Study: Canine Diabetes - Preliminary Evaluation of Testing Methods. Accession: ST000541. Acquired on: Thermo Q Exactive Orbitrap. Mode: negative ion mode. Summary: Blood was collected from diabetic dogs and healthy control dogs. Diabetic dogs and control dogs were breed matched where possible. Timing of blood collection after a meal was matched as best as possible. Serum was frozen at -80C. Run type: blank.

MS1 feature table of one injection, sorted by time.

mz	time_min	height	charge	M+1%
214.9392	0.54	2.3e4	-	-
114.9843	0.54	2.2e4	-	-
208.9407	0.54	2.1e4	-	-
278.9251	0.54	2.1e4	-	-
200.9335	0.54	2.1e4	-	-
209.8336	0.55	1.3e5	-	-
254.9393	0.55	1.3e5	-	-
190.9411	0.55	1.3e5	-	-
232.9743	0.55	1.1e5	-	-
134.9878	0.55	1.1e5	-	-
170.9463	0.55	1.1e5	-	-
280.9408	0.55	1.0e5	-	-
236.9414	0.55	9.7e4	-	-
246.9652	0.55	7.6e4	-	-
225.0013	0.55	7.0e4	-	-
420.8785	0.55	6.1e4	-	-
213.9571	0.55	6.0e4	-	-
192.9568	0.55	5.7e4	-	-
272.9446	0.55	5.4e4	-	-
348.8716	0.55	5.2e4	-	-
177.8448	0.55	5.0e4	-	-
179.8417	0.55	4.0e4	-	-
518.8673	0.55	3.9e4	-	-
166.8330	0.55	3.7e4	-	-
210.9497	0.55	3.4e4	-	-
76.9816	0.55	3.0e4	-	-
250.9074	0.55	2.9e4	-	-
165.8437	0.55	2.9e4	-	-
452.8955	0.55	2.8e4	-	-
368.9146	0.55	2.5e4	-	-
296.9477	0.55	2.5e4	-	-
159.8599	0.55	2.4e4	-	-
128.8780	0.55	2.2e4	-	-
244.9112	0.55	2.1e4	-	-
294.9466	0.55	1.1e5	-	-
194.9895	0.55	1.0e5	-	-
252.9962	0.55	1.0e5	-	-
496.8853	0.55	9.9e4	-	-
226.9445	0.55	9.8e4	-	-
222.9845	0.55	9.5e4	-	-
161.8498	0.55	7.9e4	-	-
332.8994	0.55	7.4e4	-	-
158.8467	0.55	7.2e4	-	-
163.8469	0.55	6.8e4	-	-
334.9394	0.55	6.6e4	-	-
292.9309	0.55	6.5e4	-	-
290.9152	0.55	5.3e4	-	-
248.9467	0.55	5.2e4	-	-
426.8953	0.55	4.6e4	-	-
332.9230	0.55	3.7e4	-	-
306.9433	0.55	3.6e4	-	-
182.9544	0.55	3.4e4	-	-
436.8511	0.55	3.3e4	-	-
406.8894	0.55	3.1e4	-	-
142.9507	0.55	3.0e4	-	-
182.9669	0.55	3.0e4	-	-
232.9517	0.55	2.7e4	-	-
132.9722	0.55	2.7e4	-	-
252.9351	0.55	2.5e4	-	-
428.8727	0.55	2.3e4	-	-
330.9070	0.55	2.2e4	-	-
89.0754	0.55	2.1e4	-	-
218.9697	0.55	1.1e5	-	-
140.9541	0.55	8.7e4	-	-
278.9016	0.55	6.7e4	-	-
215.8681	0.55	6.4e4	-	-
122.9880	0.55	5.2e4	-	-
216.9544	0.55	4.8e4	-	-
168.9307	0.55	4.8e4	-	-
106.9927	0.55	4.3e4	-	-
196.9853	0.55	4.1e4	-	-
184.9435	0.55	3.9e4	-	-
312.8954	0.55	3.1e4	-	-
362.9343	0.55	3.1e4	-	-
231.9781	0.55	3.1e4	-	-
244.9490	0.55	3.1e4	-	-
224.9801	0.55	3.0e4	-	-
296.9128	0.55	2.9e4	-	-
187.8609	0.55	2.6e4	-	-
190.9758	0.55	2.5e4	-	-
157.8628	0.55	2.4e4	-	-
362.8997	0.55	2.2e4	-	-
210.9136	0.56	3.1e4	-	-
252.9461	0.56	4.1e4	-	-
392.8607	0.56	4.0e4	-	-
217.8654	0.56	3.1e4	-	-
376.8886	0.57	7.5e4	-	-
153.9468	0.57	2.4e4	-	-
263.9390	0.57	2.5e4	-	-
212.9574	0.57	2.5e4	-	-
176.8255	0.58	6.4e4	-	-
148.9494	0.58	3.4e4	-	-
234.9029	0.58	2.8e4	-	-
118.9656	0.58	2.5e4	-	-
310.9182	0.58	2.2e4	-	-
240.9524	0.58	2.1e4	-	-
196.9070	0.58	6.0e4	-	-
302.8980	0.58	3.9e4	-	-
350.8909	0.58	3.6e4	-	-
288.9365	0.58	3.6e4	-	-
250.9424	0.58	2.8e4	-	-
226.9275	0.58	2.8e4	-	-
181.9766	0.58	2.8e4	-	-
346.8881	0.58	2.7e4	-	-
434.8685	0.58	2.7e4	-	-
200.9027	0.58	2.5e4	-	-
316.8552	0.58	2.2e4	-	-
524.8630	0.58	2.2e4	-	-
154.9140	0.58	2.1e4	-	-
148.9186	0.58	2.1e4	-	-
216.9298	0.58	1.3e5	-	-
230.9554	0.58	1.2e5	-	-
290.9479	0.58	1.1e5	1	21
240.8967	0.58	9.5e4	-	-
304.9138	0.58	9.1e4	-	-
130.9835	0.58	5.1e4	-	-
198.9226	0.58	4.7e4	-	-
242.8934	0.58	4.7e4	1	19
124.9836	0.58	4.0e4	-	-
192.9287	0.58	3.7e4	-	-
450.8412	0.58	3.7e4	-	-
198.9038	0.58	3.5e4	-	-
272.8985	0.58	3.5e4	-	-
190.9138	0.58	3.2e4	-	-
200.9197	0.58	3.1e4	-	-
226.9658	0.58	2.8e4	-	-
186.8781	0.58	2.8e4	-	-
252.9059	0.58	2.8e4	-	-
352.9309	0.58	2.4e4	-	-
108.9886	0.58	2.3e4	-	-
280.9213	0.58	2.2e4	-	-
388.8744	0.58	2.2e4	-	-
320.8859	0.59	8.2e4	-	-
154.9330	0.59	6.6e4	-	-
200.9534	0.59	5.9e4	-	-
178.9491	0.59	5.6e4	-	-
146.9233	0.59	5.6e4	-	-
318.8706	0.59	4.5e4	-	-
156.9295	0.59	3.9e4	-	-
282.9365	0.59	3.5e4	-	-
324.8992	0.59	3.0e4	-	-
138.8600	0.59	2.9e4	-	-
257.8190	0.59	2.9e4	-	-
188.8751	0.59	2.7e4	-	-
166.9577	0.59	2.5e4	-	-
110.9427	0.59	2.4e4	-	-
330.8914	0.59	2.3e4	-	-
372.9010	0.59	2.2e4	-	-
180.8620	0.59	2.2e4	-	-
189.9314	0.59	2.1e4	-	-
228.9407	0.59	5.0e4	-	-
221.8003	0.59	3.9e4	-	-
234.7611	0.59	3.2e4	-	-
108.9353	0.59	2.7e4	-	-
186.8864	0.59	2.2e4	-	-
223.7981	0.60	5.1e4	-	-
232.7637	0.60	4.7e4	-	-
266.9447	0.60	3.0e4	-	-
230.7662	0.60	2.8e4	-	-
225.7956	0.60	2.7e4	-	-
88.8990	0.60	2.3e4	-	-
203.9830	0.60	2.6e4	-	-
177.9206	0.60	2.3e4	-	-
82.9538	0.61	3.3e4	-	-
255.8220	0.61	2.7e4	-	-
187.9048	0.61	2.5e4	-	-
174.0042	0.61	2.3e4	-	-
149.0089	0.62	2.7e4	-	-
418.9028	0.62	1.1e5	-	-
330.9232	0.62	3.0e4	-	-
89.0750	0.62	3.0e4	-	-
256.9000	0.62	7.5e4	-	-
254.8843	0.62	5.6e4	-	-
221.9405	0.62	5.1e4	-	-
352.9051	0.62	4.0e4	-	-
92.9277	0.62	3.9e4	-	-
286.9336	0.62	3.8e4	-	-
232.9139	0.62	2.7e4	-	-
328.9071	0.62	2.7e4	-	-
94.9246	0.62	2.3e4	-	-
144.9756	0.62	2.2e4	-	-
123.9020	0.63	1.4e5	-	-
125.8998	0.63	8.7e4	-	-
182.9210	0.63	7.0e4	-	-
284.9173	0.63	5.8e4	-	-
366.8601	0.63	5.2e4	-	-
456.8579	0.63	3.7e4	-	-
127.8973	0.63	2.8e4	-	-
320.9240	0.63	2.6e4	-	-
324.8875	0.63	6.2e4	-	-
374.8867	0.63	3.1e4	-	-
166.9077	0.63	2.9e4	-	-
310.9309	0.63	1.4e5	1	5
164.9569	0.63	1.4e5	-	-
358.9474	0.63	6.6e4	1	26
280.9058	0.63	5.0e4	-	-
306.9008	0.63	3.7e4	-	-
113.9807	0.63	2.8e4	-	-
394.8906	0.64	1.5e5	-	-
236.9159	0.64	1.4e5	-	-
336.9410	0.64	9.0e4	-	-
380.9292	0.64	8.1e4	-	-
155.9914	0.64	7.7e4	-	-
199.9811	0.64	6.7e4	-	-
470.9254	0.64	5.9e4	-	-
537.9008	0.64	5.2e4	1	44
760.8533	0.64	4.8e4	-	-
649.8775	0.64	4.8e4	-	-
348.8931	0.64	4.6e4	-	-
291.9381	0.64	4.0e4	-	-
254.9265	0.64	3.8e4	-	-
714.8318	0.64	3.4e4	-	-
274.9398	0.64	2.5e4	-	-
205.8672	0.64	2.5e4	-	-
282.9213	0.64	2.4e4	-	-
516.8780	0.64	1.4e5	-	-
374.9078	0.64	1.4e5	-	-
378.9180	0.64	1.3e5	-	-
446.8752	0.64	1.2e5	1	15
116.9344	0.64	1.1e5	-	-
468.8846	0.64	1.0e5	-	-
652.8537	0.64	8.2e4	-	-
580.8670	0.64	8.1e4	-	-
490.8656	0.64	7.5e4	-	-
510.8833	0.64	7.3e4	-	-
722.8565	0.64	7.2e4	-	-
378.8879	0.64	7.0e4	-	-
720.8426	0.64	6.7e4	-	-
244.9287	0.64	6.7e4	-	-
514.8964	0.64	6.2e4	-	-
578.8700	0.64	5.5e4	-	-
792.8599	0.64	5.4e4	-	-
790.8439	0.64	5.3e4	-	-
372.8917	0.64	4.8e4	-	-
238.9132	0.64	4.7e4	-	-
206.9521	0.64	4.5e4	-	-
232.9441	0.64	4.2e4	-	-
322.8727	0.64	3.6e4	-	-
598.8548	0.64	3.5e4	-	-
692.8409	0.64	3.4e4	-	-
582.8856	0.64	3.3e4	-	-
464.8648	0.64	3.3e4	-	-
858.8319	0.64	3.1e4	-	-
786.8170	0.64	3.0e4	-	-
860.8449	0.64	2.8e4	-	-
438.8634	0.64	2.7e4	-	-
445.8682	0.64	2.5e4	-	-
644.8384	0.64	2.5e4	-	-
97.0115	0.64	2.5e4	-	-
804.8081	0.64	2.4e4	-	-
212.9656	0.64	2.3e4	-	-
584.8655	0.64	1.2e5	1	21
332.9216	0.64	1.1e5	-	-
442.8969	0.64	1.1e5	-	-
654.8688	0.64	1.1e5	-	-
128.9596	0.64	1.1e5	-	-
724.8721	0.64	1.0e5	1	9
400.9089	0.64	8.8e4	-	-
604.8752	0.64	8.3e4	-	-
444.8908	0.64	6.5e4	-	-
602.8459	0.64	5.3e4	-	-
140.9805	0.64	4.9e4	-	-
788.8290	0.64	4.6e4	-	-
530.8700	0.64	4.3e4	-	-
672.8592	0.64	4.1e4	-	-
230.9756	0.64	4.1e4	-	-
528.8503	0.64	3.7e4	-	-
670.8517	0.64	3.7e4	-	-
534.8681	0.64	3.4e4	-	-
856.8174	0.64	3.0e4	-	-
782.8274	0.64	2.9e4	-	-
576.8506	0.64	2.7e4	-	-
736.8098	0.64	2.6e4	-	-
196.9469	0.64	2.5e4	-	-
854.8019	0.64	2.3e4	-	-
304.9030	0.65	1.4e5	-	-
292.9507	0.65	1.4e5	-	-
340.9369	0.65	1.3e5	-	-
202.9694	0.65	1.1e5	-	-
326.9027	0.65	1.1e5	-	-
262.9185	0.65	1.0e5	-	-
264.9342	0.65	9.8e4	-	-
172.9700	0.65	9.7e4	-	-
184.9701	0.65	8.5e4	-	-
514.8585	0.65	8.2e4	-	-
330.9058	0.65	8.1e4	-	-
462.8780	0.65	7.6e4	-	-
211.9810	0.65	6.3e4	-	-
512.8790	0.65	5.9e4	-	-
664.8481	0.65	4.9e4	-	-
582.8495	0.65	4.6e4	-	-
186.0019	0.65	4.0e4	-	-
460.8632	0.65	4.0e4	-	-
398.8934	0.65	3.8e4	-	-
666.8453	0.65	3.7e4	-	-
129.9757	0.65	3.6e4	-	-
718.8238	0.65	3.6e4	-	-
362.9191	0.65	3.5e4	-	-
694.8785	0.65	3.2e4	-	-
322.9139	0.65	3.1e4	-	-
426.9238	0.65	3.0e4	-	-
650.8762	0.65	3.0e4	-	-
226.9664	0.65	2.9e4	-	-
474.8961	0.65	2.9e4	-	-
232.9866	0.65	2.8e4	-	-
600.8415	0.65	2.2e4	-	-
376.9027	0.65	9.8e4	-	-
328.9161	0.65	4.4e4	-	-
466.8806	0.65	4.1e4	-	-
558.8798	0.65	4.1e4	-	-
250.9419	0.65	4.1e4	-	-
552.8695	0.65	3.7e4	-	-
100.9851	0.65	3.2e4	-	-
596.8361	0.65	3.1e4	-	-
506.8476	0.65	2.6e4	-	-
214.9338	0.66	4.8e4	-	-
167.9913	0.66	3.7e4	-	-
269.9561	0.66	2.9e4	-	-
568.8370	0.66	2.8e4	-	-
172.9491	0.66	2.7e4	-	-
396.8757	0.66	2.3e4	-	-
442.8696	0.66	2.2e4	-	-
260.9201	0.66	2.1e4	-	-
216.9391	0.66	1.0e5	-	-
392.8753	0.66	5.9e4	-	-
138.9648	0.66	5.1e4	-	-
440.8910	0.66	4.5e4	-	-
148.9436	0.66	1.0e5	-	-
126.9439	0.66	5.6e4	-	-
208.9466	0.66	4.2e4	-	-
440.8857	0.66	4.0e4	-	-
74.9612	0.66	3.1e4	-	-
298.8867	0.66	2.2e4	-	-
642.8577	0.67	2.5e4	-	-
530.8803	0.67	4.3e4	-	-
456.8574	0.67	3.3e4	-	-
396.8947	0.67	2.6e4	-	-
127.9989	0.67	2.5e4	-	-
164.9915	0.67	2.1e4	-	-
97.0039	0.67	9.7e4	-	-
300.9125	0.68	5.9e4	-	-
240.9450	0.68	4.2e4	-	-
92.9277	0.68	3.7e4	-	-
308.9313	0.68	2.7e4	-	-
328.9074	0.68	2.4e4	-	-
418.9038	0.69	1.5e5	1	17
296.9402	0.69	6.7e4	-	-
233.9238	0.69	6.1e4	-	-
231.9552	0.69	5.7e4	-	-
286.9503	0.69	3.2e4	-	-
360.8787	0.69	3.2e4	-	-
119.9468	0.69	2.5e4	-	-
154.9629	0.69	2.1e4	-	-
370.8680	0.69	1.2e5	1	26
219.9628	0.69	1.1e5	-	-
311.9012	0.69	6.5e4	-	-
272.8826	0.69	4.3e4	-	-
122.9754	0.69	2.9e4	-	-
76.9690	0.69	2.7e4	-	-
286.9116	0.69	1.2e5	-	-
356.9069	0.69	9.4e4	1	26
100.9879	0.69	9.3e4	-	-
292.8910	0.69	8.6e4	1	25
154.9471	0.69	6.5e4	-	-
228.9407	0.69	6.0e4	-	-
288.9085	0.69	5.0e4	-	-
234.9211	0.69	4.7e4	-	-
312.8976	0.69	4.4e4	-	-
117.0193	0.69	4.0e4	-	-
478.8744	0.69	3.8e4	1	43
209.9339	0.69	3.8e4	-	-
94.9803	0.69	3.2e4	-	-
146.0094	0.69	2.7e4	-	-
260.8973	0.69	2.7e4	-	-
84.9508	0.69	2.6e4	-	-
279.9296	0.69	2.5e4	-	-
348.8757	0.69	2.5e4	-	-
138.0308	0.69	2.3e4	-	-
148.9546	0.70	7.0e4	-	-
82.9537	0.70	6.9e4	-	-
346.8781	0.70	4.2e4	-	-
316.8735	0.70	2.5e4	-	-
280.9386	0.70	2.4e4	-	-
256.9550	0.70	4.5e4	-	-
376.8942	0.70	2.5e4	-	-
144.9774	0.70	2.4e4	-	-
222.9355	0.70	1.0e5	-	-
240.9105	0.70	7.4e4	-	-
230.9554	0.70	6.5e4	-	-
101.0071	0.70	3.3e4	-	-
146.9232	0.70	2.2e4	-	-
144.9228	0.71	9.8e4	-	-
288.9494	0.71	5.4e4	-	-
170.8331	0.71	3.6e4	-	-
320.8860	0.71	3.1e4	-	-
168.8360	0.71	2.8e4	-	-
248.9186	0.71	2.8e4	-	-
149.0090	0.71	2.3e4	-	-
227.9002	0.71	2.2e4	-	-
290.9480	0.71	2.2e4	-	-
